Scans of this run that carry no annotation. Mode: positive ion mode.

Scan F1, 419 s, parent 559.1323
559.134 999
226.952 62
216.926 52
184.889 29

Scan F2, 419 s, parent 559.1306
559.131 999
158.963 80
200.955 26
184.889 24
226.953 24
128.956 23
218.922 23

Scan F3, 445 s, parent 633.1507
633.151 999
226.952 283
158.965 150
294.864 67
226.878 60
90.977 41
362.861 29
123.045 22
190.923 22
200.951 21

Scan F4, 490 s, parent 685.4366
685.437 999
226.953 42
683.624 40
158.965 39
200.953 38
216.924 36
218.922 16
174.953 14
310.932 14
683.553 13

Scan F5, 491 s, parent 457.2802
457.280 999
184.887 124
187.037 84
252.875 79
188.038 65

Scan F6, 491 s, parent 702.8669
226.952 999
158.965 247
362.928 145
90.976 71
700.640 38
294.939 37
200.953 37
227.954 30
699.631 23

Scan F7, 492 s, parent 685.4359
685.436 999
216.924 25
226.956 14
158.966 13
683.568 13
683.637 12
200.953 10
218.922 7
227.958 6
286.041 5

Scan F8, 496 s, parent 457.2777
457.279 999
184.889 276
187.037 92
158.965 55
123.041 49

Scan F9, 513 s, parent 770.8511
226.952 999
362.926 209
158.965 155
430.917 116
294.941 81
90.977 62
200.953 44
227.957 31
498.898 24

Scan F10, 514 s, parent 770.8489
226.952 999
362.927 257
158.964 177
430.914 135
294.940 60
227.953 48
90.978 30
228.956 25
200.953 22
431.919 20

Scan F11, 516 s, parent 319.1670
319.168 999
213.114 139
184.889 129
278.137 41
237.115 33
107.064 29

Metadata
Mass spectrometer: maXis
Preparation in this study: Fecal reference materials analysed by LC-QTOF (maXis) in positive polarity; blanks and pooled QC mix injected between sample batches.
Run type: pooled QC
Method: positive polarity, maXis Q-TOF
Data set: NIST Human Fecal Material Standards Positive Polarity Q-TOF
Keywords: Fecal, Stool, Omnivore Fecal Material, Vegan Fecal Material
